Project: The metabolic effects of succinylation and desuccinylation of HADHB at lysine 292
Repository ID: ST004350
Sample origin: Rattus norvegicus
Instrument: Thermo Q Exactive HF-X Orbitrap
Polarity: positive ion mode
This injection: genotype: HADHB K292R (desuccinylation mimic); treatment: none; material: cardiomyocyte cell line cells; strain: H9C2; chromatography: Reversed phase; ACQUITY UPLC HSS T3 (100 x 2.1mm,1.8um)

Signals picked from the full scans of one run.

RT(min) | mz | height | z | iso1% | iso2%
0.24 | 80.050 | 8.8e6 | - | - | -
0.26 | 83.061 | 7.2e7 | - | - | -
0.31 | 84.081 | 1.1e7 | - | - | -
0.39 | 89.071 | 1.4e7 | - | - | -
0.39 | 80.050 | 9.2e6 | - | - | -
0.43 | 83.061 | 8.5e7 | - | - | -
0.53 | 94.046 | 1.3e7 | - | - | -
0.58 | 94.046 | 1.2e8 | - | - | -
0.58 | 142.035 | 2.0e7 | - | - | -
0.58 | 100.025 | 1.1e7 | 1 | 13 | 15
0.59 | 165.051 | 9.4e7 | 1 | 13 | 14
0.59 | 82.538 | 5.9e7 | 1 | 1 | -
0.59 | 123.041 | 3.8e7 | - | - | -
0.59 | 95.044 | 1.9e7 | - | - | -
0.59 | 184.046 | 1.9e7 | 1 | 14 | 13
0.59 | 94.547 | 1.7e7 | - | - | -
0.59 | 84.081 | 1.3e7 | - | - | -
0.59 | 89.108 | 1.0e7 | - | - | -
0.59 | 124.024 | 9.9e6 | 1 | 12 | 14
0.59 | 83.536 | 8.9e6 | - | - | -
0.62 | 247.004 | 1.1e7 | - | - | -
0.65 | 129.139 | 1.3e7 | - | - | -
0.65 | 217.048 | 1.0e7 | - | - | -
0.66 | 268.998 | 1.5e9 | 1 | 7 | 1
0.66 | 104.993 | 9.1e8 | 1 | 2 | -
0.66 | 351.001 | 5.5e8 | 1 | 9 | 2
0.66 | 433.003 | 5.5e8 | 1 | 11 | 3
0.66 | 515.008 | 5.0e8 | 1 | 13 | 4
0.66 | 597.014 | 3.1e8 | 1 | 14 | 4
0.66 | 679.012 | 2.3e8 | 1 | 18 | 4
0.66 | 761.019 | 1.6e8 | 1 | 21 | -
0.66 | 843.018 | 1.2e8 | - | - | -
0.66 | 638.013 | 4.7e7 | - | - | -
0.66 | 720.014 | 4.0e7 | - | - | -
0.66 | 530.983 | 3.3e7 | - | - | -
0.66 | 146.019 | 2.5e7 | - | - | -
0.66 | 612.987 | 2.0e7 | - | - | -
0.66 | 679.516 | 1.6e7 | - | - | -
0.66 | 694.987 | 1.5e7 | - | - | -
0.66 | 926.029 | 1.5e7 | - | - | -
